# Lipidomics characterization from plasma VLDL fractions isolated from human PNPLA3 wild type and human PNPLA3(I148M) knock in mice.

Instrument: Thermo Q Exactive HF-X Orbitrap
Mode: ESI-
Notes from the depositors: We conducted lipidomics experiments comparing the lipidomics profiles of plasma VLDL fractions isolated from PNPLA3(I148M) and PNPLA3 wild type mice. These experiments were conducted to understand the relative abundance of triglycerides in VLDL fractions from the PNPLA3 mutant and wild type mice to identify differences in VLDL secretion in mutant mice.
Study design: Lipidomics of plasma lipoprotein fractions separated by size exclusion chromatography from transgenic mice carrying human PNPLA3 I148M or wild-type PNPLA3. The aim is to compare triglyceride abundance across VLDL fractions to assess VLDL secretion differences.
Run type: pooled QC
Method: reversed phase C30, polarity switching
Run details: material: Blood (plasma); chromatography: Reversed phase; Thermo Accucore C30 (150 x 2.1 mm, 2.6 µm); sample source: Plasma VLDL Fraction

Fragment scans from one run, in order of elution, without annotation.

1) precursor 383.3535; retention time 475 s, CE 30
* (56.0509, 11)
* (59.0127, 26)
* (93.9426, 11)
* (99.9247, 41)
* (116.9275, 100)
* (162.0799, 11)
* (262.9733, 12)
* (299.1381, 11)
* (372.8103, 11)
* (383.3525, 27)

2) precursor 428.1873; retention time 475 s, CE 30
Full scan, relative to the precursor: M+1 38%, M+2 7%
* (51.0293, 73)
* (52.9149, 68)
* (55.0244, 69)
* (93.1075, 70)
* (99.9248, 100)
* (100.8677, 73)
* (115.9194, 75)
* (235.7707, 71)
* (268.7461, 67)
* (383.1895, 97)

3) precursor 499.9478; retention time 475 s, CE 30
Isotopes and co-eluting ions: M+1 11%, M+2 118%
* (61.9873, 100)
* (61.9912, 29)
* (143.8929, 27)
* (155.9136, 26)
* (164.1977, 28)
* (176.9870, 27)
* (202.0457, 30)
* (228.0024, 29)
* (252.8978, 26)

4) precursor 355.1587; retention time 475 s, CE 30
* (73.0094, 13)
* (99.9247, 27)
* (116.9273, 65)
* (162.0756, 14)
* (193.8971, 12)
* (355.1582, 100)

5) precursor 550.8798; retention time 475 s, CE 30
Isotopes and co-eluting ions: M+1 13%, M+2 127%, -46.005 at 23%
* (172.9261, 87)
* (178.9846, 83)
* (183.7753, 86)
* (200.2173, 86)
* (314.7525, 88)
* (326.3382, 89)
* (474.3523, 93)
* (508.1910, 94)
* (518.2202, 90)
* (543.3111, 100)

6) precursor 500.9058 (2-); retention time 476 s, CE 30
* (95.3698, 21)
* (108.7432, 22)
* (110.8444, 24)
* (214.5284, 100)
* (302.6067, 29)
* (342.8826, 24)
* (567.3163, 21)
* (632.6200, 30)
* (748.2797, 24)
* (949.1994, 25)

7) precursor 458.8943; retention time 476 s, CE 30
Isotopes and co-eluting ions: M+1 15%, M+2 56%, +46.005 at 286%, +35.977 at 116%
* (61.9062, 8)
* (65.0486, 8)
* (116.1588, 8)
* (200.9543, 7)
* (210.2464, 100)
* (210.2589, 36)
* (210.2699, 8)
* (301.0476, 8)
* (329.1048, 8)
* (439.8204, 8)

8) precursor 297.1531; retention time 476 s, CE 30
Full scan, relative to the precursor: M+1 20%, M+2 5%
* (54.8138, 2)
* (60.3156, 2)
* (68.6661, 2)
* (154.2313, 2)
* (210.6996, 2)
* (210.7108, 16)
* (210.7223, 8)
* (210.7413, 2)
* (212.7224, 2)
* (297.1530, 100)

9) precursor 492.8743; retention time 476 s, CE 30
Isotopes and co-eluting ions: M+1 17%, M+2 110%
* (64.0035, 77)
* (71.9225, 82)
* (109.9200, 87)
* (133.9610, 88)
* (172.1733, 90)
* (196.9950, 89)
* (199.9642, 100)
* (203.0654, 85)
* (403.1065, 96)

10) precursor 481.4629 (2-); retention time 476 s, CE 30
* (81.3984, 16)
* (173.2996, 16)
* (210.7709, 39)
* (210.7918, 16)
* (302.5966, 61)
* (352.8111, 16)
* (451.4524, 18)
* (481.4638, 100)
* (893.0872, 17)
* (916.1398, 16)

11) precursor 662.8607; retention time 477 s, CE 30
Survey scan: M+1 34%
* (57.9313, 55)
* (59.0271, 58)
* (81.0407, 64)
* (83.0256, 61)
* (100.9326, 100)
* (201.9765, 80)
* (228.2754, 61)
* (292.0084, 66)
* (445.3952, 72)
* (503.8091, 68)

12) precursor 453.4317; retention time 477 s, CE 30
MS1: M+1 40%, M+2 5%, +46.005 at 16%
* (59.0127, 40)
* (61.9871, 10)
* (68.9657, 6)
* (90.0493, 6)
* (125.0290, 6)
* (210.2206, 100)
* (226.9141, 6)
* (326.3153, 6)
* (423.4218, 9)
* (453.4309, 20)

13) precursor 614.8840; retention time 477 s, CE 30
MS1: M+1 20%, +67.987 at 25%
* (72.0035, 46)
* (115.9198, 60)
* (126.8481, 57)
* (133.9571, 46)
* (139.1599, 53)
* (158.9747, 100)
* (217.0112, 43)
* (219.2132, 48)
* (302.2644, 49)

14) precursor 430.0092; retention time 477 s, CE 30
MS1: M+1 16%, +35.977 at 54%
* (76.1076, 14)
* (128.0092, 100)
* (146.8664, 14)
* (211.1166, 17)
* (211.1375, 25)
* (211.1613, 17)
* (221.1895, 14)
* (285.8423, 16)
* (365.3208, 14)

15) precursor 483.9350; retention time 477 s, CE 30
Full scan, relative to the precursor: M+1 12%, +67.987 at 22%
* (61.9873, 79)
* (96.1081, 71)
* (118.0751, 85)
* (170.2012, 69)
* (244.0549, 85)
* (254.0304, 71)
* (299.9971, 80)
* (349.1983, 71)
* (386.2545, 77)
* (476.2887, 100)

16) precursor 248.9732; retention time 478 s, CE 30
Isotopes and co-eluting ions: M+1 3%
* (248.9429, 1)
* (248.9488, 1)
* (248.9731, 100)
* (248.9972, 1)
* (249.0035, 1)
* (249.0450, 1)

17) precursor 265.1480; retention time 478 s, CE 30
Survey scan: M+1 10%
* (96.9590, 12)
* (162.0496, 6)
* (210.7970, 5)
* (265.1479, 100)

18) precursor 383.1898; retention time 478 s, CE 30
* (59.0127, 19)
* (89.9758, 12)
* (99.9247, 30)
* (111.9382, 11)
* (115.9199, 12)
* (116.9274, 77)
* (126.9621, 10)
* (162.0407, 11)
* (355.7911, 10)
* (383.1899, 100)

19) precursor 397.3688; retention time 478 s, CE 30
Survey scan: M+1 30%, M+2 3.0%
* (59.0127, 76)
* (65.0820, 10)
* (70.0955, 9)
* (91.9081, 9)
* (131.9388, 9)
* (137.0871, 9)
* (162.0482, 10)
* (210.7517, 100)
* (210.7686, 18)
* (397.3689, 55)

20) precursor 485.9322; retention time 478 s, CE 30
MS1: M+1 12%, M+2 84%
* (61.9873, 100)
* (63.9747, 29)
* (141.0256, 28)
* (149.0171, 32)
* (214.1955, 62)
* (214.2075, 43)
* (251.3030, 27)
* (386.1376, 29)
* (444.9747, 27)
* (476.4855, 28)

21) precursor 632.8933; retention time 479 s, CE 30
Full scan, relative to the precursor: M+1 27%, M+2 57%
* (100.9327, 11)
* (115.9198, 17)
* (158.9743, 10)
* (210.1771, 31)
* (210.1900, 100)
* (391.3074, 9)
* (525.4965, 8)
* (564.7881, 9)
* (583.5182, 10)
* (603.9661, 10)

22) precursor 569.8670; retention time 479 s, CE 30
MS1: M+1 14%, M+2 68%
* (61.9873, 100)
* (126.1242, 23)
* (162.0485, 27)
* (202.0490, 23)
* (379.0225, 23)
* (381.1194, 23)

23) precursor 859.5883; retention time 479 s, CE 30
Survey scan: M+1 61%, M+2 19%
* (100.9325, 43)
* (115.9197, 79)
* (158.9745, 69)
* (210.9409, 26)
* (210.9531, 100)
* (306.9765, 13)
* (376.6735, 13)
* (427.6805, 15)
* (490.9652, 12)
* (676.9784, 13)

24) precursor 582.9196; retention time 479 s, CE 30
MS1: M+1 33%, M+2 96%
* (100.1377, 55)
* (115.9195, 100)
* (116.1110, 49)
* (135.0920, 50)
* (151.8378, 53)
* (158.9745, 69)
* (175.8151, 51)
* (213.0402, 59)
* (398.2547, 55)

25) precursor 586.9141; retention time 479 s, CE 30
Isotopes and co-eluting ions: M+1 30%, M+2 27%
* (60.7041, 7)
* (65.8291, 7)
* (67.4063, 7)
* (106.3915, 8)
* (210.3643, 100)
* (246.3995, 7)
* (302.6005, 31)
* (327.2421, 9)
* (385.1487, 7)
* (396.6148, 7)

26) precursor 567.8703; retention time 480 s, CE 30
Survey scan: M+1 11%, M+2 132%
* (53.9891, 36)
* (61.9872, 100)
* (83.0560, 34)
* (90.9200, 33)
* (267.3055, 38)
* (295.9046, 38)
* (360.1920, 42)
* (491.3385, 40)
* (541.9886, 35)

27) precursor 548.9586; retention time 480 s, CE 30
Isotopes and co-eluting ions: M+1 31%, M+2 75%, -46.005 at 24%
* (54.9141, 96)
* (64.0838, 88)
* (84.0307, 94)
* (162.0183, 89)
* (216.7985, 87)
* (368.2088, 100)
* (471.8191, 94)

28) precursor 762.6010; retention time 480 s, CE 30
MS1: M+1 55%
* (61.9872, 100)
* (93.9450, 5)
* (220.7697, 5)
* (262.9347, 5)
* (395.2109, 6)
* (461.3672, 6)
* (484.8698, 6)
* (694.7872, 6)

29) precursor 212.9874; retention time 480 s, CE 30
* (99.0274, 3)
* (112.9844, 21)
* (118.9232, 23)
* (128.0092, 100)
* (141.9903, 3)
* (168.9886, 38)

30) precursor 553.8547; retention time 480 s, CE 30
* (61.9872, 100)
* (71.0077, 33)
* (111.0917, 39)
* (551.9886, 31)

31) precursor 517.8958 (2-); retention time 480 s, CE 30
* (94.3329, 21)
* (135.5646, 21)
* (162.0133, 24)
* (165.3230, 21)
* (214.5290, 100)
* (217.6322, 21)
* (302.6066, 24)
* (345.3661, 23)
* (383.1366, 23)
* (473.2534, 23)

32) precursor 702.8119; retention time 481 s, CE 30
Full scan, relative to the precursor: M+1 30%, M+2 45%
* (100.9327, 14)
* (115.9197, 9)
* (158.9751, 11)
* (183.9741, 6)
* (210.1801, 19)
* (210.1922, 100)
* (297.9201, 7)
* (314.2267, 8)
* (497.2145, 7)
* (582.6881, 7)

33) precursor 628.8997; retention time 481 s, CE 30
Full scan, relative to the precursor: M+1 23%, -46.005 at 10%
* (90.0272, 85)
* (103.9125, 81)
* (106.1442, 100)
* (157.8177, 95)
* (190.8746, 83)
* (296.3299, 85)
* (311.7647, 89)
* (465.7044, 82)
* (569.7396, 84)
* (595.4877, 88)

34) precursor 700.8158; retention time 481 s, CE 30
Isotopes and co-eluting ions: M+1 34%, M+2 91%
* (100.9325, 54)
* (115.9198, 100)
* (136.8214, 34)
* (158.9748, 68)
* (356.1052, 36)
* (391.4544, 38)
* (468.6653, 33)
* (524.4952, 33)
* (658.4480, 37)

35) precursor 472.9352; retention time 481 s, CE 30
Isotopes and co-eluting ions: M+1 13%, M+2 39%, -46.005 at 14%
* (57.8939, 96)
* (59.0014, 93)
* (112.0776, 83)
* (146.0650, 95)
* (212.8134, 80)
* (219.2679, 93)
* (248.0926, 100)
* (379.2105, 100)
* (434.6552, 88)

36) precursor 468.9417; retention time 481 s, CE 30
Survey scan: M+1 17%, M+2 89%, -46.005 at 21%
* (62.1735, 8)
* (73.7573, 9)
* (100.1364, 9)
* (135.5597, 8)
* (139.0686, 8)
* (177.7285, 9)
* (210.5406, 18)
* (210.5529, 100)
* (220.6326, 8)
* (302.6033, 28)

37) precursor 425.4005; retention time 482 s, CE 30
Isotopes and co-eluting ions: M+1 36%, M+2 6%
* (59.0127, 100)
* (82.0431, 14)
* (88.8667, 12)
* (91.1167, 12)
* (110.1270, 14)
* (162.8837, 16)
* (395.3904, 29)
* (413.9748, 15)
* (425.4018, 80)

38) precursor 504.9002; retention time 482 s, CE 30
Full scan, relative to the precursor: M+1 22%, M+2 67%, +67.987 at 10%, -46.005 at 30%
* (88.0039, 83)
* (111.0674, 76)
* (149.0526, 78)
* (175.9214, 97)
* (219.0295, 82)
* (242.0883, 85)
* (312.7628, 78)
* (414.2527, 100)

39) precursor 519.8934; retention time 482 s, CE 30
* (61.9872, 100)
* (81.1097, 14)
* (139.8767, 16)
* (148.1693, 14)
* (164.1087, 17)
* (176.1335, 15)
* (360.7911, 17)
* (399.7400, 15)
* (420.9976, 17)

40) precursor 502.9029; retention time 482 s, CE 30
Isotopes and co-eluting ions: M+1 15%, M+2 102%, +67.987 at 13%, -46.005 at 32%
* (236.7569, 97)
* (239.0896, 91)
* (270.1325, 100)
* (412.7401, 92)
* (422.1481, 95)

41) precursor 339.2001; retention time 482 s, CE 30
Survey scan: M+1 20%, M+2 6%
* (62.0227, 3)
* (75.0379, 3)
* (122.1491, 3)
* (206.1337, 4)
* (210.1899, 6)
* (210.1938, 10)
* (210.2069, 46)
* (249.9633, 4)
* (339.1999, 100)

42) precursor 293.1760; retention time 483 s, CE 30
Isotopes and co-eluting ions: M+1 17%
* (56.0221, 12)
* (89.0015, 13)
* (207.2616, 13)
* (212.8869, 87)
* (220.1474, 19)
* (221.1542, 100)
* (236.1052, 96)
* (267.1871, 13)
* (274.8818, 22)
* (293.1791, 56)

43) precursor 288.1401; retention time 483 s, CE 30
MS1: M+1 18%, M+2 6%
* (84.9900, 10)
* (99.9248, 14)
* (100.9324, 10)
* (112.9843, 14)
* (116.9273, 10)
* (202.0301, 10)
* (210.8789, 100)
* (210.8892, 13)
* (245.0849, 80)
* (288.1403, 12)

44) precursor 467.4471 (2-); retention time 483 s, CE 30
* (194.4017, 13)
* (207.0195, 12)
* (210.4132, 12)
* (214.5216, 16)
* (214.5340, 44)
* (293.9579, 12)
* (302.5949, 12)
* (423.4207, 33)
* (437.4352, 15)
* (467.4460, 100)

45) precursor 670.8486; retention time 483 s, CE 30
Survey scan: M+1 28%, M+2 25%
* (76.0820, 61)
* (100.9327, 70)
* (111.0623, 59)
* (115.9198, 90)
* (162.0684, 100)
* (335.3239, 64)
* (423.9162, 78)
* (523.3831, 81)
* (565.2972, 62)
* (595.9368, 65)

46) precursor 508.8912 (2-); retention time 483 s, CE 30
* (107.2002, 20)
* (128.3685, 21)
* (177.0147, 20)
* (208.6748, 20)
* (210.6175, 22)
* (214.5314, 100)
* (302.5985, 22)
* (339.4415, 19)
* (390.8402, 21)
* (968.8464, 19)

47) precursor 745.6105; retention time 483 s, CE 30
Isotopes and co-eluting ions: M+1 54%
* (63.0799, 76)
* (209.0802, 77)
* (266.1654, 94)
* (297.9039, 81)
* (503.3179, 92)
* (574.2178, 100)

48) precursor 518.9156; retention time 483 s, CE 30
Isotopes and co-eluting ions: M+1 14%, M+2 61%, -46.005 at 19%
* (60.0113, 91)
* (93.0559, 89)
* (131.0587, 90)
* (225.2583, 100)
* (250.1040, 99)

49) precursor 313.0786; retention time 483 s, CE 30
* (75.9088, 18)
* (80.0415, 18)
* (91.0210, 100)
* (107.0210, 16)
* (215.1177, 20)

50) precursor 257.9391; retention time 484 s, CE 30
* (84.0080, 3)
* (128.0089, 5)
* (173.1995, 3)
* (257.9390, 100)

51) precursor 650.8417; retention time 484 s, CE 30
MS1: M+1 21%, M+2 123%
* (74.9933, 37)
* (95.9932, 27)
* (100.9324, 100)
* (115.9196, 97)
* (158.9745, 87)
* (208.0988, 29)
* (503.5141, 44)
* (535.1330, 29)
* (568.0616, 33)
* (622.7186, 32)

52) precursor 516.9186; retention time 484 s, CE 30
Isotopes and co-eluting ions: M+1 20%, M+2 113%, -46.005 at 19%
* (63.9623, 75)
* (286.3588, 81)
* (379.0180, 100)
* (472.2975, 82)

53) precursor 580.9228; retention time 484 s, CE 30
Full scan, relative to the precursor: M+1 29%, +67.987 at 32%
* (70.0652, 84)
* (71.0025, 87)
* (119.9704, 77)
* (142.9863, 92)
* (153.0523, 79)
* (320.2893, 86)
* (363.7315, 99)
* (385.1985, 100)
* (577.7014, 94)

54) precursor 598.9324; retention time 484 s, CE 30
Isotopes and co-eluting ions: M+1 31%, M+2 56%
* (100.9325, 14)
* (115.9195, 17)
* (158.9747, 12)
* (210.2663, 100)
* (347.1220, 9)
* (366.1316, 9)
* (389.4207, 10)
* (487.1650, 9)
* (526.0015, 10)
* (560.0237, 9)

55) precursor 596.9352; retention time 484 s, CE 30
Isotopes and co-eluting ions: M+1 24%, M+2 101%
* (56.0774, 83)
* (72.9044, 89)
* (78.9284, 77)
* (98.0173, 92)
* (162.0656, 100)
* (384.1485, 97)

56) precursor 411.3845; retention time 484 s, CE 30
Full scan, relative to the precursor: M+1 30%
* (58.0351, 18)
* (59.0128, 53)
* (61.9875, 18)
* (116.9271, 25)
* (252.0960, 24)
* (365.3779, 28)
* (381.3738, 41)
* (411.3848, 100)

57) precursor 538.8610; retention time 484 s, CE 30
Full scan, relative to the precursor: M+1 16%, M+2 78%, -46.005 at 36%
* (54.9231, 8)
* (61.9873, 9)
* (98.1159, 9)
* (164.0178, 8)
* (210.7671, 17)
* (210.7796, 100)
* (244.9921, 9)
* (250.0847, 8)
* (441.3380, 9)
* (486.8346, 10)

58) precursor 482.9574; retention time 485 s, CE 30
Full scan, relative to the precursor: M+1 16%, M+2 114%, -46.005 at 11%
* (75.1069, 86)
* (84.8730, 98)
* (86.9697, 99)
* (111.0772, 100)
* (341.3598, 89)

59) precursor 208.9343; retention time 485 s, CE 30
* (73.9725, 38)
* (110.1381, 43)
* (112.9847, 100)
* (162.0567, 53)

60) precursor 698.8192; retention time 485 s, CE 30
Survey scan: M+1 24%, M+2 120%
* (100.9327, 17)
* (115.9197, 32)
* (147.0774, 13)
* (211.1069, 44)
* (211.1196, 100)
* (293.8762, 15)
* (294.8710, 13)
* (381.0103, 15)
* (469.8076, 15)
* (651.2695, 15)

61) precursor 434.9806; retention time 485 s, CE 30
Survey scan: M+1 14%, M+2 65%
* (50.9799, 84)
* (53.0117, 85)
* (56.8975, 98)
* (72.8786, 89)
* (81.0859, 99)
* (110.0874, 97)
* (157.1424, 97)
* (205.9124, 91)
* (307.0584, 99)
* (313.0800, 100)

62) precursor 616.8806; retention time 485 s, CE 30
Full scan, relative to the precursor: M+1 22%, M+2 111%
* (67.0189, 16)
* (91.9267, 17)
* (100.9326, 25)
* (115.9196, 31)
* (158.9746, 21)
* (213.0553, 100)
* (213.0692, 26)
* (293.6979, 17)
* (402.3891, 20)
* (428.8248, 19)

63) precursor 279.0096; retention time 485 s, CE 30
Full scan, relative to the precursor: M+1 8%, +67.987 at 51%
* (74.9440, 6)
* (94.8726, 6)
* (118.1233, 5)
* (120.0245, 5)
* (127.8489, 6)
* (128.0092, 100)
* (211.1683, 53)
* (211.1806, 9)
* (232.9248, 8)
* (239.1222, 6)

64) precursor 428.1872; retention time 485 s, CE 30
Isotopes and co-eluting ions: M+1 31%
* (99.9246, 100)
* (115.9196, 82)
* (136.0513, 51)
* (353.0369, 53)
* (383.1887, 89)

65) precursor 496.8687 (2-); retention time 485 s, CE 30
* (151.5934, 26)
* (156.7763, 26)
* (204.0773, 25)
* (205.3894, 25)
* (214.5356, 100)
* (221.6735, 27)
* (302.6040, 50)
* (345.7065, 28)
* (428.8425, 30)
* (546.0081, 33)

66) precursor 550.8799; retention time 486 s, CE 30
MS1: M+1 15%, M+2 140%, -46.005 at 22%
* (72.0908, 79)
* (82.1041, 86)
* (115.9196, 90)
* (116.9990, 91)
* (164.8596, 100)
* (350.9798, 83)

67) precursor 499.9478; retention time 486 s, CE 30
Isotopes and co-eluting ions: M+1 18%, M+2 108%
* (61.9873, 100)
* (108.0118, 35)
* (306.8218, 30)
* (316.0734, 27)

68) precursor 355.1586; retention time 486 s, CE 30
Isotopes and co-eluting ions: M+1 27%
* (99.9247, 18)
* (116.9276, 100)
* (166.8267, 15)
* (204.2354, 14)
* (205.2498, 16)
* (238.7803, 14)
* (272.2763, 16)
* (339.6863, 16)
* (355.1585, 66)

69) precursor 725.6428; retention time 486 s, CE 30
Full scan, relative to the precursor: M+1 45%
* (64.0048, 96)
* (118.0416, 84)
* (135.0743, 93)
* (148.0959, 83)
* (178.0091, 92)
* (269.0941, 98)
* (372.4473, 86)
* (427.7602, 100)
* (573.3195, 89)
* (619.9973, 99)

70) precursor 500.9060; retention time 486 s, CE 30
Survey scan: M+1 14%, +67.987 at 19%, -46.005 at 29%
* (52.0551, 65)
* (55.9300, 65)
* (90.1148, 71)
* (162.0236, 100)
* (323.8326, 60)
* (483.0308, 92)

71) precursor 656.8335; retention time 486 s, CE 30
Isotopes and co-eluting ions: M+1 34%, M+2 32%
* (72.0878, 43)
* (115.9196, 100)
* (158.9748, 55)
* (162.0207, 47)
* (187.0277, 39)
* (389.4769, 45)
* (504.4665, 42)

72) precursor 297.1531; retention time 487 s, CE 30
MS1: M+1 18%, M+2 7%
* (62.9805, 2)
* (72.0531, 2)
* (232.9242, 2)
* (297.1529, 100)

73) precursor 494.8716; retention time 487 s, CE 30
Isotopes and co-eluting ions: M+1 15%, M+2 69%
* (59.0126, 88)
* (83.0833, 87)
* (200.9512, 100)
* (214.1834, 96)

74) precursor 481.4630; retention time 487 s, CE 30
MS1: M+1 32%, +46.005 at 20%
* (59.0128, 38)
* (61.9726, 16)
* (79.8925, 14)
* (210.7706, 58)
* (210.7900, 16)
* (210.8051, 14)
* (210.9283, 35)
* (210.9383, 100)
* (210.9502, 41)
* (481.4630, 25)

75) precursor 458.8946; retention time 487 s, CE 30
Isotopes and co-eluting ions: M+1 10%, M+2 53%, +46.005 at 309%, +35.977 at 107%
* (62.9700, 77)
* (81.0629, 80)
* (119.9514, 74)
* (127.9126, 90)
* (162.0070, 100)
* (218.1482, 82)
* (221.0555, 81)
* (330.2940, 78)

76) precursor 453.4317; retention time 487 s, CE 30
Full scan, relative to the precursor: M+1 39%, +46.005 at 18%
* (59.0127, 61)
* (61.9872, 20)
* (195.9156, 11)
* (210.2138, 56)
* (210.2269, 100)
* (210.2358, 16)
* (326.0938, 11)
* (339.8806, 11)
* (423.4194, 14)
* (453.4301, 25)

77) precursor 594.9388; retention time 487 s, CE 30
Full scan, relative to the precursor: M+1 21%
* (82.2471, 9)
* (93.7761, 8)
* (94.2778, 8)
* (104.2112, 8)
* (111.1578, 7)
* (210.4676, 100)
* (302.5890, 15)
* (302.6082, 19)
* (321.4086, 7)
* (352.9567, 7)

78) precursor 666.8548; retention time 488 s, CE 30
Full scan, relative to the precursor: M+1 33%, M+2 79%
* (100.9324, 77)
* (107.9164, 17)
* (115.9196, 100)
* (158.9746, 54)
* (172.0543, 16)
* (199.2315, 14)
* (653.8430, 16)

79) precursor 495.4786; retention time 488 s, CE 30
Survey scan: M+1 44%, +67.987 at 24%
* (59.0128, 100)
* (63.9743, 43)
* (100.0860, 37)
* (230.9014, 42)
* (401.3410, 40)
* (461.3977, 41)
* (495.4786, 83)

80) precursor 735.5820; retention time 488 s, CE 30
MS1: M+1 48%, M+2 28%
* (61.9709, 10)
* (134.9280, 10)
* (161.9811, 12)
* (203.8063, 11)
* (211.1510, 100)
* (211.1631, 16)
* (242.1208, 10)
* (305.8490, 11)
* (345.4178, 13)
* (576.3332, 13)

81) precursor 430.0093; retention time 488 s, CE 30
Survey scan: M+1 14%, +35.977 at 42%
* (64.0854, 15)
* (109.0951, 14)
* (114.9953, 14)
* (128.0093, 100)
* (181.1792, 17)
* (277.2652, 17)
* (303.9225, 14)

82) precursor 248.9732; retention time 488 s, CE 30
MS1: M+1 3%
* (248.9428, 1)
* (248.9731, 100)
* (248.9973, 1)
* (249.0037, 1)
* (249.0460, 1)

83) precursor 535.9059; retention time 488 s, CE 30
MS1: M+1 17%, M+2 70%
* (51.0612, 20)
* (51.9571, 20)
* (61.9873, 100)
* (63.0125, 18)
* (296.9649, 20)
* (308.3796, 18)
* (349.0188, 21)
* (410.3651, 22)
* (505.2210, 22)

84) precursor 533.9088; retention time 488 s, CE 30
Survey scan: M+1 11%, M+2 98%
* (61.9873, 100)
* (64.9821, 25)
* (76.9578, 23)
* (161.8234, 23)
* (270.3287, 24)
* (303.3690, 27)
* (334.1514, 23)
* (390.4755, 27)
* (436.4951, 26)
* (512.0487, 27)

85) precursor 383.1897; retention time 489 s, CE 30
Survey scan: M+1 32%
* (54.9465, 8)
* (59.0128, 16)
* (99.9248, 26)
* (115.9197, 9)
* (116.9276, 47)
* (135.0719, 8)
* (213.9057, 8)
* (228.2887, 9)
* (340.2185, 8)
* (383.1896, 100)

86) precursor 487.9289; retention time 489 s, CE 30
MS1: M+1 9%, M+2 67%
* (61.9873, 100)
* (62.9577, 22)
* (80.1152, 26)
* (87.9696, 28)
* (123.0702, 22)
* (164.1084, 23)
* (175.8337, 25)
* (305.1104, 27)
* (357.3275, 24)
* (405.0399, 30)

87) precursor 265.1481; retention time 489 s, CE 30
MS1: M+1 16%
* (75.0167, 5)
* (80.0154, 5)
* (96.9590, 12)
* (161.9569, 5)
* (210.7699, 63)
* (224.0787, 5)
* (265.1478, 100)

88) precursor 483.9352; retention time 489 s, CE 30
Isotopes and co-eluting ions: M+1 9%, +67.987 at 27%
* (61.9873, 100)
* (188.0897, 43)
* (224.9087, 44)
* (339.1724, 42)
* (364.2013, 52)
* (475.3878, 47)

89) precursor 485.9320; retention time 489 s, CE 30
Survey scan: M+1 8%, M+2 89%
* (61.9873, 33)
* (73.0113, 6)
* (153.1270, 7)
* (210.1830, 100)

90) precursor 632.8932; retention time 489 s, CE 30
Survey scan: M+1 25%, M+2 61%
* (65.9107, 16)
* (68.0448, 18)
* (97.9082, 17)
* (115.9199, 32)
* (148.0800, 19)
* (158.9747, 31)
* (214.2043, 100)
* (275.7152, 22)
* (406.3738, 18)

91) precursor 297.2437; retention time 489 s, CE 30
* (76.8751, 12)
* (86.0643, 11)
* (297.2433, 100)

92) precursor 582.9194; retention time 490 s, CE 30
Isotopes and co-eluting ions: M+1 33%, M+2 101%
* (54.0685, 54)
* (100.9326, 100)
* (115.9196, 90)
* (121.9551, 54)
* (137.0026, 54)
* (147.1806, 55)
* (158.9744, 55)
* (212.9448, 59)
* (261.2628, 57)
* (404.0959, 53)

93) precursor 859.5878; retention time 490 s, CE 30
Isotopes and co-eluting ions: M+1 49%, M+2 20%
* (100.9326, 81)
* (115.9196, 100)
* (158.9748, 67)
* (160.8650, 21)
* (167.8175, 21)
* (201.9589, 21)
* (277.8432, 20)
* (330.9804, 20)
* (475.7885, 22)
* (604.8533, 20)

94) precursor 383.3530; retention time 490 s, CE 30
* (59.0127, 35)
* (99.9247, 46)
* (100.9324, 19)
* (115.9196, 23)
* (116.9274, 100)
* (142.9781, 13)
* (192.2382, 13)
* (209.9675, 12)
* (285.8115, 12)
* (383.3535, 36)

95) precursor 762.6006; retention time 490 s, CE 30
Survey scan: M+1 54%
* (61.9872, 100)
* (220.1898, 5)
* (232.0793, 6)
* (338.7578, 5)
* (538.2233, 6)
* (619.0790, 6)
* (679.4038, 6)
* (697.1516, 6)

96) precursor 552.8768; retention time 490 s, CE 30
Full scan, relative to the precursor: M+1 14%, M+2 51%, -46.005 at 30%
* (54.3471, 8)
* (94.6158, 7)
* (98.2786, 8)
* (152.9260, 8)
* (195.7197, 8)
* (207.2752, 9)
* (210.4085, 100)
* (210.4204, 17)
* (302.5980, 31)
* (363.5282, 8)

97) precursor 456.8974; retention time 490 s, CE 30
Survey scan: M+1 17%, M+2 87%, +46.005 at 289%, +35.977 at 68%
* (56.0809, 68)
* (74.0549, 74)
* (90.9973, 75)
* (169.0401, 79)
* (318.0030, 99)
* (323.9267, 100)

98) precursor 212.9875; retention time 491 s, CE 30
* (60.0790, 4)
* (61.9873, 3)
* (112.9846, 13)
* (118.9231, 23)
* (128.0092, 100)
* (168.9886, 33)

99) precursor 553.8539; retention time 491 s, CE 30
* (54.0507, 38)
* (61.9872, 100)
* (77.0061, 37)
* (87.8798, 38)
* (119.1527, 44)
* (147.8243, 35)
* (171.9007, 35)
* (400.2006, 44)

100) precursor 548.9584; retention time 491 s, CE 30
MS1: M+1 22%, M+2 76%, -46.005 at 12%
* (61.0131, 100)
* (72.9488, 72)
* (83.0971, 80)
* (227.0148, 84)
* (335.6991, 83)
* (409.4646, 78)
* (509.8951, 100)
